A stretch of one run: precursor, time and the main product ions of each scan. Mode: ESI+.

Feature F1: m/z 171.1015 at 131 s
55.055 ... 22
69.070 ... 100
83.086 ... 53
93.070 ... 35
95.086 ... 21
97.065 ... 25
97.101 ... 23
107.086 ... 41
109.101 ... 21
111.080 ... 42
111.117 ... 18
125.096 ... 71
125.132 ... 41
135.081 ... 17
135.117 ... 49
153.091 ... 67
153.127 ... 53
171.099 ... 100

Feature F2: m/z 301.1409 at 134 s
107.965 ... 3
227.759 ... 3
301.141 ... 100

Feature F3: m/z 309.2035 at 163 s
90.977 ... 18
104.992 ... 18
158.964 ... 7
172.980 ... 16
180.115 ... 6
219.899 ... 5
222.908 ... 8
240.918 ... 85
240.967 ... 9
257.102 ... 6
280.910 ... 6
289.121 ... 6
309.204 ... 100

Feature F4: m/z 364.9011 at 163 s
250.955 ... 7
278.903 ... 4
300.885 ... 100
304.170 ... 6
318.234 ... 4
337.767 ... 4

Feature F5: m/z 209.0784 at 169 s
53.064 ... 3
61.936 ... 3
140.959 ... 100
144.085 ... 4
149.133 ... 5
153.092 ... 6
153.127 ... 4
162.941 ... 6
170.805 ... 4
191.059 ... 13
191.180 ... 5
209.079 ... 15

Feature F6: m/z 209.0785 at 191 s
80.890 ... 4
107.086 ... 4
117.064 ... 5
123.074 ... 4
140.959 ... 100
162.941 ... 6
163.148 ... 6
188.851 ... 4
191.059 ... 20
191.068 ... 4
209.079 ... 13

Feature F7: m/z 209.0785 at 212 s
69.053 ... 5
74.986 ... 5
91.048 ... 4
97.033 ... 5
116.129 ... 5
131.041 ... 6
140.959 ... 100
162.941 ... 10
191.059 ... 26
191.067 ... 5
209.079 ... 17

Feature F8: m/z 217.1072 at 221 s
69.070 ... 14
80.948 ... 7
89.060 ... 6
111.044 ... 20
111.117 ... 25
129.055 ... 13
155.070 ... 38
173.081 ... 53
199.097 ... 8
217.106 ... 100

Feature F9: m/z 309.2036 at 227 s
61.885 ... 5
90.977 ... 14
95.019 ... 6
104.992 ... 17
109.879 ... 6
132.889 ... 6
172.980 ... 10
222.908 ... 10
240.918 ... 55
259.245 ... 7
309.204 ... 100

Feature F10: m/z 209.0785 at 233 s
68.076 ... 4
107.085 ... 6
135.116 ... 5
140.959 ... 100
162.941 ... 8
168.014 ... 5
169.820 ... 6
191.059 ... 26
191.068 ... 7
209.079 ... 21

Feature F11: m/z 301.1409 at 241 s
68.031 ... 6
69.882 ... 5
127.974 ... 6
164.921 ... 10
183.007 ... 5
215.798 ... 16
215.811 ... 18
230.940 ... 5
240.918 ... 10
301.141 ... 100

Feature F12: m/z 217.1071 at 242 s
60.924 ... 3
69.070 ... 15
80.948 ... 10
89.060 ... 9
90.977 ... 4
111.044 ... 17
111.117 ... 23
129.055 ... 9
134.038 ... 4
144.040 ... 4
155.070 ... 28
173.081 ... 45
199.096 ... 4
217.106 ... 100

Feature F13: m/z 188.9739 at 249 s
141.116 ... 5
152.953 ... 14
170.963 ... 89
188.974 ... 100

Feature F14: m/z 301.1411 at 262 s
99.102 ... 5
144.899 ... 5
164.920 ... 8
215.798 ... 9
215.810 ... 18
240.919 ... 22
247.832 ... 6
262.180 ... 6
301.141 ... 100

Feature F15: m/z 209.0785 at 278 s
61.942 ... 6
80.870 ... 5
84.039 ... 5
140.959 ... 100
162.941 ... 8
165.007 ... 6
191.060 ... 27
209.079 ... 19

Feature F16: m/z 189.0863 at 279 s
70.907 ... 5
89.124 ... 5
90.976 ... 5
133.065 ... 7
152.953 ... 14
170.963 ... 100
189.087 ... 9

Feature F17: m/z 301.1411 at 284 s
60.034 ... 7
100.012 ... 7
164.920 ... 12
173.040 ... 7
204.883 ... 7
213.853 ... 7
214.051 ... 8
215.804 ... 39
240.918 ... 22
260.262 ... 8
301.141 ... 100

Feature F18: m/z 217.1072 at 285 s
69.070 ... 15
80.948 ... 10
83.049 ... 4
87.944 ... 4
89.060 ... 8
89.897 ... 5
101.060 ... 6
111.044 ... 16
111.117 ... 22
129.055 ... 7
155.070 ... 34
173.081 ... 38
199.097 ... 5
217.106 ... 100

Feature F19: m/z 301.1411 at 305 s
164.921 ... 9
170.915 ... 6
190.879 ... 7
215.806 ... 34
240.919 ... 10
246.000 ... 7
260.999 ... 6
301.141 ... 100

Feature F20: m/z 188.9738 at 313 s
65.948 ... 3
133.064 ... 4
152.953 ... 14
170.963 ... 66
188.974 ... 100

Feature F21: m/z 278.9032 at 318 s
69.063 ... 3
110.126 ... 4
124.943 ... 4
149.023 ... 55
208.231 ... 5
210.962 ... 5
216.151 ... 20
278.903 ... 100

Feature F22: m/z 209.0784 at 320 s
61.930 ... 7
88.953 ... 7
91.884 ... 7
140.959 ... 100
154.892 ... 7
191.059 ... 33
203.154 ... 7
209.079 ... 19

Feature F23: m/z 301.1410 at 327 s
68.071 ... 6
196.050 ... 7
215.799 ... 16
215.813 ... 20
240.919 ... 12
273.138 ... 6
301.141 ... 100

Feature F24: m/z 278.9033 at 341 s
61.969 ... 3
63.989 ... 3
65.075 ... 4
147.958 ... 4
149.023 ... 44
170.003 ... 4
210.996 ... 4
278.903 ... 100

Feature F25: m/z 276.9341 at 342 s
140.959 ... 100
162.941 ... 27
170.008 ... 6
208.946 ... 6
215.964 ... 36
222.764 ... 5
240.149 ... 6
254.045 ... 6

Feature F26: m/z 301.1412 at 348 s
58.972 ... 6
81.030 ... 7
84.927 ... 7
149.090 ... 7
150.042 ... 7
164.921 ... 9
215.811 ... 35
240.919 ... 16
262.114 ... 7
282.776 ... 7
301.142 ... 100

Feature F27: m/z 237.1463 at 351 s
84.960 ... 7
93.093 ... 3
152.987 ... 3
161.012 ... 4
164.916 ... 4
171.005 ... 4
175.028 ... 4
177.044 ... 8
179.023 ... 6
183.070 ... 4
185.877 ... 3
191.059 ... 8
201.080 ... 4
209.070 ... 7
219.054 ... 5
219.091 ... 100
237.147 ... 31

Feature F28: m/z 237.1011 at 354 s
84.960 ... 6
106.963 ... 2
116.986 ... 3
134.996 ... 3
177.044 ... 2
179.023 ... 4
180.931 ... 4
183.070 ... 2
191.059 ... 6
193.039 ... 2
195.054 ... 2
201.080 ... 5
208.926 ... 3
209.070 ... 6
219.054 ... 6
219.090 ... 71
226.937 ... 3
237.101 ... 100

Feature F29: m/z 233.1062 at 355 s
84.960 ... 70
102.970 ... 17
120.981 ... 12
134.997 ... 6
158.928 ... 38
163.028 ... 7
176.938 ... 100
186.923 ... 11
191.059 ... 7
194.949 ... 56
204.933 ... 87
205.075 ... 5
209.070 ... 7
214.917 ... 17
215.059 ... 4
215.096 ... 5
222.944 ... 76
233.106 ... 40

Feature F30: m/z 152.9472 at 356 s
56.965 ... 2
98.975 ... 23
116.986 ... 43
134.997 ... 100

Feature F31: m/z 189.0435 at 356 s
84.960 ... 5
134.942 ... 3
134.996 ... 3
152.953 ... 16
170.963 ... 100
171.033 ... 3
189.043 ... 12

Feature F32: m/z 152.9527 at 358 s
56.965 ... 2
98.975 ... 23
116.986 ... 43
134.997 ... 100
152.953 ... 5

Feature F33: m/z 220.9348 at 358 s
77.887 ... 3
84.960 ... 6
90.977 ... 100
98.975 ... 7
116.986 ... 6
134.996 ... 8
149.012 ... 3
153.007 ... 3
163.841 ... 3
175.028 ... 4
177.043 ... 4
193.074 ... 4
195.055 ... 3
200.947 ... 4
203.023 ... 5
203.059 ... 18
203.096 ... 4
203.112 ... 4

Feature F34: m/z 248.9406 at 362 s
55.981 ... 3
84.960 ... 5
111.083 ... 3
134.997 ... 4
163.079 ... 4
191.059 ... 8
204.934 ... 6
205.075 ... 6
216.228 ... 4
218.980 ... 10
225.938 ... 11
230.930 ... 26
231.091 ... 5
239.935 ... 8
248.940 ... 100

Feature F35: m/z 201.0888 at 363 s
49.999 ... 4
50.064 ... 4
56.965 ... 9
68.087 ... 4
84.960 ... 15
102.970 ... 5
116.839 ... 5
129.128 ... 5
134.997 ... 6
161.958 ... 27
170.964 ... 23
173.931 ... 7
182.903 ... 57
182.936 ... 29
191.941 ... 100

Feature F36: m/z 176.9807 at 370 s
56.965 ... 10
84.960 ... 7
98.975 ... 15
102.970 ... 3
112.991 ... 3
116.986 ... 33
119.002 ... 4
131.002 ... 18
131.085 ... 2
134.997 ... 74
149.012 ... 80
149.023 ... 17
153.007 ... 22
158.970 ... 3
158.997 ... 8
159.033 ... 6
167.023 ... 44
176.981 ... 100

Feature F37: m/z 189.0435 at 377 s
84.960 ... 3
116.986 ... 3
134.942 ... 4
134.996 ... 4
149.012 ... 2
152.953 ... 17
170.963 ... 100
189.044 ... 8

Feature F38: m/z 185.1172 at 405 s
55.055 ... 35
69.070 ... 100
83.086 ... 92
95.086 ... 28
97.065 ... 35
97.101 ... 68
107.086 ... 91
109.101 ... 36
111.080 ... 37
121.101 ... 77
123.117 ... 27
125.096 ... 38
139.112 ... 88
149.096 ... 51
149.133 ... 64
167.107 ... 100
167.143 ... 59
185.115 ... 69

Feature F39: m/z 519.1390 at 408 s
91.057 ... 15
101.082 ... 6
167.056 ... 33
180.895 ... 11
220.111 ... 9
225.042 ... 6
239.095 ... 12
283.030 ... 11
299.062 ... 100
304.174 ... 6
318.845 ... 17
337.337 ... 6
339.392 ... 6
344.976 ... 18
359.029 ... 12
359.817 ... 6
415.038 ... 7
420.783 ... 24

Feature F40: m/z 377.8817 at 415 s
52.912 ... 5
110.858 ... 6
142.939 ... 43
160.033 ... 7
164.921 ... 100
196.799 ... 6
209.766 ... 6
218.911 ... 21
262.888 ... 48
304.169 ... 10

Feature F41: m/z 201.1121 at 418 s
55.055 ... 24
57.070 ... 42
71.086 ... 18
81.070 ... 21
83.049 ... 25
89.060 ... 17
95.086 ... 39
101.060 ... 100
109.101 ... 28
111.044 ... 46
129.055 ... 69
141.091 ... 18
147.065 ... 54
155.975 ... 26
157.101 ... 18
177.957 ... 31
183.102 ... 16
201.112 ... 21

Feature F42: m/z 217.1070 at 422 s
55.055 ... 1
69.070 ... 13
71.086 ... 1
83.049 ... 3
89.060 ... 7
101.060 ... 5
111.044 ... 14
111.117 ... 20
119.002 ... 2
129.055 ... 8
129.127 ... 3
137.012 ... 3
147.065 ... 1
155.070 ... 32
173.081 ... 41
190.953 ... 3
199.096 ... 5
217.105 ... 100

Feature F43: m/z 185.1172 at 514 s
55.055 ... 35
69.070 ... 87
83.086 ... 75
95.086 ... 30
97.065 ... 31
97.101 ... 62
107.086 ... 72
109.101 ... 31
111.081 ... 34
121.101 ... 73
125.096 ... 30
139.112 ... 76
149.096 ... 43
149.133 ... 63
161.973 ... 40
167.107 ... 97
167.143 ... 49
185.115 ... 100

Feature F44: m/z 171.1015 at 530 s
69.070 ... 100
83.086 ... 52
93.070 ... 33
95.086 ... 25
97.065 ... 24
97.101 ... 27
107.086 ... 48
109.101 ... 22
111.081 ... 38
125.096 ... 74
125.133 ... 42
135.117 ... 49
141.971 ... 46
142.978 ... 41
147.957 ... 22
153.091 ... 68
153.128 ... 50
171.100 ... 63

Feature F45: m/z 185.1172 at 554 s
55.055 ... 34
69.070 ... 97
83.086 ... 77
93.070 ... 28
97.065 ... 35
97.101 ... 67
107.086 ... 79
109.101 ... 29
111.081 ... 28
121.101 ... 80
125.096 ... 31
139.112 ... 75
149.096 ... 41
149.133 ... 63
161.973 ... 47
167.107 ... 94
167.143 ... 48
185.115 ... 100

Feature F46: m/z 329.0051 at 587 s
98.984 ... 100
116.995 ... 8
118.851 ... 3
120.020 ... 3
174.992 ... 19
176.989 ... 11
218.908 ... 7
240.159 ... 3
252.997 ... 7
304.169 ... 4

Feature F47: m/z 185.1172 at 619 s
55.055 ... 31
69.070 ... 74
83.086 ... 78
95.086 ... 25
97.065 ... 35
97.101 ... 53
107.086 ... 70
109.101 ... 30
111.080 ... 25
121.101 ... 66
125.096 ... 33
139.112 ... 63
149.096 ... 34
149.133 ... 52
161.973 ... 37
167.107 ... 86
167.143 ... 50
185.115 ... 100

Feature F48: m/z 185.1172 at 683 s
55.055 ... 32
69.070 ... 86
83.086 ... 73
95.086 ... 25
97.065 ... 28
97.101 ... 60
107.086 ... 71
109.101 ... 29
111.081 ... 27
121.101 ... 77
125.096 ... 34
139.112 ... 67
149.096 ... 40
149.133 ... 64
161.973 ... 31
167.107 ... 100
167.143 ... 52
185.115 ... 100

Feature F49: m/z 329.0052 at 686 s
73.021 ... 2
98.984 ... 100
116.995 ... 5
158.985 ... 3
161.200 ... 3
174.992 ... 25
176.989 ... 11
216.941 ... 10
226.028 ... 3
252.997 ... 4
304.168 ... 6
312.091 ... 3

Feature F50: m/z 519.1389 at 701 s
85.035 ... 5
91.057 ... 18
127.004 ... 7
149.045 ... 8
167.056 ... 44
195.785 ... 8
232.821 ... 7
264.213 ... 6
281.051 ... 10
299.062 ... 100
307.032 ... 7
344.977 ... 18
359.028 ... 12
400.249 ... 6
415.038 ... 11
504.419 ... 8

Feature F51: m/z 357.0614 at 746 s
73.047 ... 4
91.057 ... 28
148.896 ... 2
152.130 ... 2
155.019 ... 2
172.939 ... 2
227.863 ... 2
255.230 ... 2
268.990 ... 6
287.002 ... 14
304.168 ... 2
326.977 ... 5
339.051 ... 65
341.031 ... 13
343.009 ... 22
344.989 ... 10
357.062 ... 100

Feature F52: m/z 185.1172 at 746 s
55.055 ... 30
69.070 ... 86
83.086 ... 81
97.065 ... 28
97.101 ... 60
107.086 ... 71
109.101 ... 30
111.080 ... 28
121.101 ... 76
123.117 ... 30
125.096 ... 41
139.112 ... 75
149.096 ... 52
149.133 ... 58
167.107 ... 95
167.143 ... 59
168.054 ... 65
185.115 ... 100

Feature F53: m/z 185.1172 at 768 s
55.055 ... 19
69.070 ... 57
71.049 ... 16
83.086 ... 46
97.065 ... 23
97.101 ... 35
107.086 ... 56
109.101 ... 17
111.080 ... 17
121.101 ... 58
123.117 ... 16
125.096 ... 22
139.112 ... 62
149.096 ... 31
149.133 ... 41
167.107 ... 65
167.143 ... 28
185.115 ... 100

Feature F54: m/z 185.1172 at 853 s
69.070 ... 77
83.086 ... 53
93.070 ... 23
95.086 ... 24
97.065 ... 31
97.101 ... 47
107.086 ... 69
109.101 ... 24
111.080 ... 25
121.101 ... 74
123.117 ... 24
125.096 ... 25
139.112 ... 79
149.096 ... 38
149.133 ... 49
167.107 ... 98
167.143 ... 45
185.115 ... 100

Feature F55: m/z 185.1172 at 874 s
55.055 ... 35
69.070 ... 74
83.086 ... 68
95.086 ... 27
97.065 ... 32
97.101 ... 54
107.086 ... 79
109.101 ... 27
111.080 ... 27
121.101 ... 82
123.117 ... 27
125.096 ... 29
139.112 ... 85
149.096 ... 45
149.133 ... 64
167.107 ... 95
167.143 ... 51
185.115 ... 100

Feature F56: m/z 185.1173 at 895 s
55.055 ... 28
69.070 ... 70
81.070 ... 25
83.086 ... 68
93.070 ... 26
97.065 ... 30
97.101 ... 54
107.086 ... 67
109.065 ... 24
109.101 ... 34
121.101 ... 66
125.096 ... 30
139.112 ... 61
149.096 ... 43
149.133 ... 66
167.107 ... 100
167.143 ... 48
185.115 ... 88

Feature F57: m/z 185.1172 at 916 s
55.055 ... 34
69.070 ... 83
83.086 ... 67
93.070 ... 25
97.065 ... 26
97.101 ... 48
107.086 ... 72
109.101 ... 28
111.081 ... 23
121.101 ... 80
123.117 ... 29
125.096 ... 34
139.112 ... 68
149.096 ... 47
149.133 ... 54
167.107 ... 94
167.143 ... 58
185.115 ... 100

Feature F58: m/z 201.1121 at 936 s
55.055 ... 31
57.070 ... 47
81.070 ... 32
83.049 ... 24
95.086 ... 49
101.060 ... 100
108.045 ... 34
109.101 ... 34
111.044 ... 78
123.081 ... 35
129.055 ... 98
137.133 ... 32
141.091 ... 33
147.065 ... 68
155.975 ... 73
156.983 ... 23
177.957 ... 58
201.112 ... 37

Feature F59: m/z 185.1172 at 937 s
55.055 ... 32
69.070 ... 80
83.086 ... 69
93.070 ... 28
97.065 ... 26
97.101 ... 56
107.086 ... 78
109.101 ... 34
111.081 ... 30
121.101 ... 71
123.117 ... 24
125.096 ... 34
139.112 ... 66
149.096 ... 36
149.133 ... 68
167.107 ... 100
167.143 ... 54
185.115 ... 83

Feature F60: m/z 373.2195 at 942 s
57.891 ... 1
62.082 ... 1
91.057 ... 16
93.054 ... 4
119.033 ... 1
164.979 ... 1
194.048 ... 1
196.961 ... 2
221.183 ... 2
221.194 ... 2
285.010 ... 5
287.007 ... 10
305.018 ... 2
355.070 ... 3
357.068 ... 12
373.220 ... 100

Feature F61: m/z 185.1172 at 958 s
55.055 ... 27
69.070 ... 83
83.086 ... 64
93.070 ... 29
97.065 ... 32
97.101 ... 53
107.086 ... 78
109.101 ... 34
111.080 ... 25
121.101 ... 71
123.117 ... 33
125.096 ... 29
139.112 ... 62
149.096 ... 39
149.133 ... 73
167.107 ... 92
167.143 ... 57
185.115 ... 100

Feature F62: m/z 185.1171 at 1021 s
55.055 ... 20
69.070 ... 60
83.086 ... 45
95.086 ... 19
97.065 ... 22
97.101 ... 41
107.086 ... 56
109.101 ... 22
111.081 ... 19
117.980 ... 21
121.101 ... 52
125.096 ... 24
139.112 ... 49
149.096 ... 35
149.133 ... 43
167.107 ... 68
167.143 ... 30
185.115 ... 100

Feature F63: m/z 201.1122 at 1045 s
55.055 ... 14
57.070 ... 27
81.070 ... 48
95.086 ... 28
101.060 ... 63
108.045 ... 21
109.101 ... 30
111.044 ... 27
123.117 ... 100
129.055 ... 54
133.101 ... 18
137.133 ... 17
147.065 ... 31
155.975 ... 46
156.983 ... 18
177.957 ... 42
187.133 ... 39
201.111 ... 22

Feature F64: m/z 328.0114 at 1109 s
52.944 ... 5
54.041 ... 4
91.885 ... 4
98.984 ... 100
116.995 ... 5
157.821 ... 6
174.992 ... 18
175.996 ... 10
197.076 ... 5
210.874 ... 4

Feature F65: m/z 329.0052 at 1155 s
72.071 ... 6
87.023 ... 7
98.984 ... 100
156.101 ... 6
174.992 ... 34
176.990 ... 8
216.172 ... 13
216.185 ... 23
229.106 ... 9
252.997 ... 8
256.125 ... 6
293.219 ... 6
304.161 ... 10
304.178 ... 12

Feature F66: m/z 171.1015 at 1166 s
55.055 ... 21
69.070 ... 100
83.086 ... 57
93.070 ... 37
95.086 ... 28
97.065 ... 26
97.101 ... 24
107.086 ... 50
109.101 ... 24
111.081 ... 39
111.117 ... 19
125.096 ... 73
125.133 ... 44
135.081 ... 20
135.117 ... 51
153.091 ... 70
153.127 ... 59
171.100 ... 52

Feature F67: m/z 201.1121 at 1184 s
55.055 ... 34
81.070 ... 48
95.086 ... 51
101.060 ... 100
108.045 ... 45
109.101 ... 54
111.044 ... 47
123.081 ... 25
123.117 ... 75
129.055 ... 70
133.101 ... 28
137.097 ... 26
147.065 ... 39
151.075 ... 33
155.975 ... 67
169.122 ... 30
177.957 ... 59
201.111 ... 56

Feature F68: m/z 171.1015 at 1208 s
55.055 ... 22
69.070 ... 100
83.086 ... 50
93.070 ... 34
95.086 ... 21
97.065 ... 21
97.101 ... 20
99.044 ... 20
107.086 ... 44
109.101 ... 23
111.080 ... 42
125.096 ... 66
125.133 ... 49
135.081 ... 18
135.117 ... 39
153.091 ... 72
153.128 ... 56
171.100 ... 57

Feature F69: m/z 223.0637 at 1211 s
149.023 ... 100
167.035 ... 3
177.055 ... 34
205.158 ... 3
218.137 ... 3
223.064 ... 12

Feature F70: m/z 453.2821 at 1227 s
150.181 ... 5
191.146 ... 7
201.178 ... 6
219.971 ... 10
260.051 ... 5
304.173 ... 7
393.261 ... 31
453.282 ... 100

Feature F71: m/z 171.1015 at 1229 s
55.055 ... 19
69.070 ... 100
83.086 ... 57
93.070 ... 35
95.086 ... 24
97.065 ... 22
97.101 ... 21
99.044 ... 21
107.086 ... 42
109.101 ... 21
111.081 ... 51
111.117 ... 19
125.096 ... 69
125.133 ... 45
135.117 ... 42
153.091 ... 64
153.128 ... 47
171.100 ... 55

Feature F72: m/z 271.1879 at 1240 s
56.904 ... 4
69.900 ... 4
70.985 ... 4
220.248 ... 5
271.189 ... 100

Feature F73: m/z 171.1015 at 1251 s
55.055 ... 25
69.070 ... 100
81.070 ... 14
83.086 ... 56
93.070 ... 40
95.086 ... 26
97.065 ... 21
97.101 ... 19
99.044 ... 20
107.086 ... 47
109.101 ... 21
111.081 ... 44
125.096 ... 83
125.133 ... 48
135.117 ... 47
153.091 ... 70
153.127 ... 47
171.100 ... 71

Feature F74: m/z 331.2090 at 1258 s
98.984 ... 12
108.045 ... 10
191.825 ... 4
203.892 ... 4
223.069 ... 3
331.209 ... 100

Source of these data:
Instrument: Q Exactive HF
Study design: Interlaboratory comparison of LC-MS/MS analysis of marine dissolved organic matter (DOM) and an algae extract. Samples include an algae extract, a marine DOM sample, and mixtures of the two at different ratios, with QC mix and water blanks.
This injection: run type: blank; method: positive mode LC-MS/MS, Q Exactive HF
Project: DOM Interlab-LCMS 2021 - Lab24
Accession: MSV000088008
